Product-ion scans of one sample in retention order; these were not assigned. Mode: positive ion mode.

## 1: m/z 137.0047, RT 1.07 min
strong (>30%): 97.994 106.999
medium (5-30%): 48.961 90.005 98.100 98.993 100.007 100.999 104.008 105.979 106.035 107.995 109.008 110.008 114.984 116.005 117.010 117.071 119.009 119.916 120.997 121.041 122.967 123.988 125.010 129.987
weak (<5%): 89.977 134.975

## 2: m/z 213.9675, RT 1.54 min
strong (>30%): 97.994 106.998 137.001 146.006
medium (5-30%): 46.904 98.991 105.070 107.997 116.005 129.007 129.990 134.819 134.949 138.002 138.922 138.999 147.005 150.962 154.034 176.011 177.010 179.045 197.120

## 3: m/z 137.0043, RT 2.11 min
strong (>30%): 97.994 106.998 116.005
medium (5-30%): 99.988 100.006 110.998 113.989 114.988 116.935 117.004 121.971 123.995 125.012 128.021 134.981 135.060
weak (<5%): 97.009 98.023 98.989 107.999 108.880 108.978 116.025 119.916 121.061 134.919

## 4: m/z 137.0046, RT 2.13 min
strong (>30%): 97.994 106.999 116.005
medium (5-30%): 89.983 90.005 90.982 90.995 95.016 95.043 98.954 99.989 100.006 105.978 106.881 107.999 108.996 110.998 114.990 115.987 116.967 117.007 119.081 119.916 125.008 127.007 127.989 134.979
weak (<5%): 107.030

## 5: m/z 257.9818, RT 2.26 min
strong (>30%): 134.956 178.946
medium (5-30%): 101.948 116.002 121.098 135.891 135.955 136.898 138.088 139.114 150.056 152.949 159.142 162.972 167.079 179.039 179.959 180.944 180.981 181.048 183.040 186.949 196.957 197.058 198.921 207.178 219.097 256.124

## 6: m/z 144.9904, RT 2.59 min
strong (>30%): 97.993 105.981 106.999 114.986 116.006 123.991 134.919 137.001
medium (5-30%): 53.059 81.979 90.988 91.980 100.112 102.947 104.982 107.998 113.991 115.976 116.912 117.001 120.110 131.008 136.912 137.999 138.023 144.990

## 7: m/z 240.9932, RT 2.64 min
strong (>30%): 162.973
medium (5-30%): 81.878 117.076 132.938 134.976 162.019 162.052 164.037 164.969 165.020 177.045 180.983 181.978 194.033 195.032 203.045 213.040 215.055 223.948 239.041

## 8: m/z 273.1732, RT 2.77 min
strong (>30%): 194.991 197.078 197.117 235.054 271.148
medium (5-30%): 87.056 134.980 139.993 142.043 145.100 150.952 154.088 182.035 193.084 195.103 196.056 205.052 207.099 208.059 210.076 216.043 225.096 226.121 230.911 233.075 257.182 271.107 271.194

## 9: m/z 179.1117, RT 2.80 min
strong (>30%): 101.002
medium (5-30%): 97.993 98.992 100.076 108.001 116.005 117.005 125.005 125.085 130.992 133.104 136.998 137.998 138.994 140.005 140.050 140.987 145.017 146.006 147.007 150.095 152.052 161.065 161.097 162.972 164.067 166.046 179.112

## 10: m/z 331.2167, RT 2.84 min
strong (>30%): 239.137 252.120 254.978 301.110 329.112 329.156 329.192
medium (5-30%): 100.999 134.101 135.973 153.092 203.099 209.050 211.070 213.096 224.088 231.061 242.097 255.111 263.092 263.157 271.085 277.166 297.177 313.120 316.159 323.652 329.237

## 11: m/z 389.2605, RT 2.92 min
strong (>30%): 139.124 143.041 157.050 169.120 189.078 197.064 201.108 205.132 210.145 214.015 222.132 228.110 237.027 238.114 269.000 271.097 273.099 274.126 289.092 308.971 309.124 310.084 319.109 351.144 352.757 360.084 374.670 387.233

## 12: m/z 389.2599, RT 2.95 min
strong (>30%): 105.104 117.069 136.971 151.109 159.119 164.096 170.149 173.078 176.035 201.118 203.028 224.079 231.086 233.051 249.989 259.169 262.105 276.133 286.030 308.977 309.192 309.971 310.120 345.665 349.059 372.172 387.174 387.234

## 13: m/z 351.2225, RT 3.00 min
strong (>30%): 63.954 73.024 94.068 107.056 108.086 131.004 133.076 134.021 149.062 151.113 155.092 162.098 172.110 178.053 187.085 190.051 209.062 211.111 219.140 221.127 223.052 240.150 280.136 307.182 314.056 325.110 336.250 349.195

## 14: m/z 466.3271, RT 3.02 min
strong (>30%): 412.283 430.294
medium (5-30%): 209.128 337.250 338.256 413.288 414.287 431.297 448.304
weak (<5%): 158.079 185.134 199.147 200.152 213.162 227.151 227.177 241.190 292.192 295.201 339.269 355.264 370.236 415.287 419.224 448.101 449.300 463.171 464.258

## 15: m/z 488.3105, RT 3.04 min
strong (>30%): 173.081 231.175 323.219 324.229 345.154 346.162 413.270
medium (5-30%): 129.077 154.055 168.102 213.159 222.147 245.069 325.223 347.187 347.658 357.163 363.665 365.154 391.139 407.242 408.167 431.168 471.273 472.307 473.197 486.260 486.352

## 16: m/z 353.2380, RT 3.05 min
strong (>30%): 163.011 216.136 291.196 311.132 351.154 351.211
medium (5-30%): 117.056 121.102 137.093 140.071 142.016 150.950 166.938 168.110 177.125 187.121 230.074 242.060 244.092 261.091 273.188 277.100 279.181 313.912 314.134 319.113 335.221 351.109

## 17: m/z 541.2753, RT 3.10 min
strong (>30%): 331.099 414.186 415.156 455.185 495.219 496.221 523.251 539.245
medium (5-30%): 165.089 204.181 206.028 258.069 279.141 367.249 374.153 402.177 403.154 413.171 429.165 431.188 454.220 456.189 464.210 481.199 498.486 525.253 533.679 538.304

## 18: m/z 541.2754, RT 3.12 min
strong (>30%): 331.097 374.155 414.184 455.188 481.208 495.215 523.249
medium (5-30%): 133.099 184.036 185.043 201.037 218.116 367.252 373.146 378.175 379.212 401.135 405.189 408.143 415.163 443.183 456.189 489.506 496.228 524.249 538.266 539.248 539.330

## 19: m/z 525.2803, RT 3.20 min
strong (>30%): 72.946 117.065 171.093 211.064 211.154 249.090 249.165 271.113 285.102 293.060 327.030 327.120 327.152 327.228 331.171 334.151 355.150 365.233 427.194 427.295 449.198 463.954 478.182 486.298 509.282 514.454 523.245 523.765

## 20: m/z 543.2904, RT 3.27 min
strong (>30%): 331.099 415.156
medium (5-30%): 91.060 185.042 236.108 251.163 275.076 276.074 332.099 374.151 387.083 389.132 403.156 406.134 407.370 416.159 417.169 425.294 425.375 426.165 443.181 447.356 448.151 455.249 525.271 526.268 527.224 540.361

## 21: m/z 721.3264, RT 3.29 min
strong (>30%): 425.378 447.357 448.358
medium (5-30%): 101.005 109.100 124.117 134.981 167.139 181.125 185.095 189.160 203.187 274.883 295.240 323.270 393.294 408.364 423.357 426.380 443.323 449.413 465.371 466.381 483.375 539.358 602.373 639.318 640.285

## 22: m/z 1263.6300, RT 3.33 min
strong (>30%): 425.377 426.379 447.358
medium (5-30%): 133.098 142.883 177.162 271.267 407.367 408.359 422.347 427.381 429.352 443.323 445.333 448.362 449.367 461.320 465.368 540.370 567.312 601.284 643.288 1067.650 1103.683 1182.609 1183.656 1184.620 1185.646

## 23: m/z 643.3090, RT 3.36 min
strong (>30%): 425.377 447.358 448.361
medium (5-30%): 107.081 145.107 163.151 177.163 187.145 201.163 225.160 240.199 254.201 271.264 294.161 295.243 298.213 323.275 342.121 373.204 387.154 407.370 422.359 427.392 444.326 449.366 484.414 563.269 563.334

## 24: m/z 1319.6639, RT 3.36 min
strong (>30%): 425.376 699.320
medium (5-30%): 189.168 213.174 223.210 235.217 257.227 325.285 342.294 351.297 376.817 407.369 408.369 426.377 443.407 465.257 505.335 521.400 524.349 524.381 601.362 603.375 619.372 681.222 687.272 700.321 725.325 797.178

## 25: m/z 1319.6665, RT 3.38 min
strong (>30%): 425.378 699.323
medium (5-30%): 167.142 175.154 205.198 215.174 229.197 257.227 309.211 323.278 325.292 376.823 394.830 407.367 408.363 421.345 426.378 427.392 447.367 457.359 505.329 523.337 524.351 525.349 601.350 700.329 701.314 798.155

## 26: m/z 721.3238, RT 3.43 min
strong (>30%): 423.359 425.375 445.342 446.344 447.357 448.361
medium (5-30%): 107.085 135.114 199.108 201.159 215.173 323.271 407.378 421.347 424.364 426.374 443.329 444.323 463.350 464.376 465.368 466.366 484.397 561.399 562.390 563.273 684.223 685.219

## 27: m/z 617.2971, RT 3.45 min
strong (>30%): 457.365 458.370 537.324 538.327
medium (5-30%): 107.087 145.100 149.129 171.114 173.133 185.134 199.148 203.180 213.162 217.160 217.203 231.170 253.184 323.276 329.251 341.284 359.294 423.360 459.382 460.387 521.322 539.338 540.341 541.333

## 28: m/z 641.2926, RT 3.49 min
strong (>30%): 423.357 445.344 446.346
medium (5-30%): 57.893 119.080 142.936 158.953 173.134 177.141 199.156 201.160 203.179 211.153 219.178 236.151 237.161 255.208 424.361 425.375 443.322 447.356 448.361 464.364 479.366 481.367 521.201 525.347 639.339

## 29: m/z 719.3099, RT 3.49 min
strong (>30%): 423.362 445.343 446.347
medium (5-30%): 101.005 189.169 267.205 424.366 425.371 426.383 443.330 444.329 447.360 448.361 463.350 464.358 481.355 481.394 544.316 559.374 561.293 637.294
weak (<5%): 214.933 216.936 323.272 483.422 641.285 679.239 679.276

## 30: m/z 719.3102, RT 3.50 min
strong (>30%): 423.359 445.343 446.345
medium (5-30%): 121.100 214.929 215.178 421.345 424.359 425.370 443.322 447.355 463.351 464.355 481.359 543.315 544.311 641.283 679.223
weak (<5%): 109.100 163.146 183.122 219.175 221.184 323.263 423.424 483.387 559.372 561.317

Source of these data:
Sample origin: Cyanobacteria
Mass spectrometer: maXis
Study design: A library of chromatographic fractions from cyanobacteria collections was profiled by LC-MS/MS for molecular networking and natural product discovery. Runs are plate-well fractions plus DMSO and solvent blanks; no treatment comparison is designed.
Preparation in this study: Cyanobacterial extracts fractionated in 96-well plates, analyzed by LC-ESI-qToF MS/MS on a maXis instrument.
Run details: method: LC-ESI-qToF MS/MS, maXis
Data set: Cyanobacteria
Accession: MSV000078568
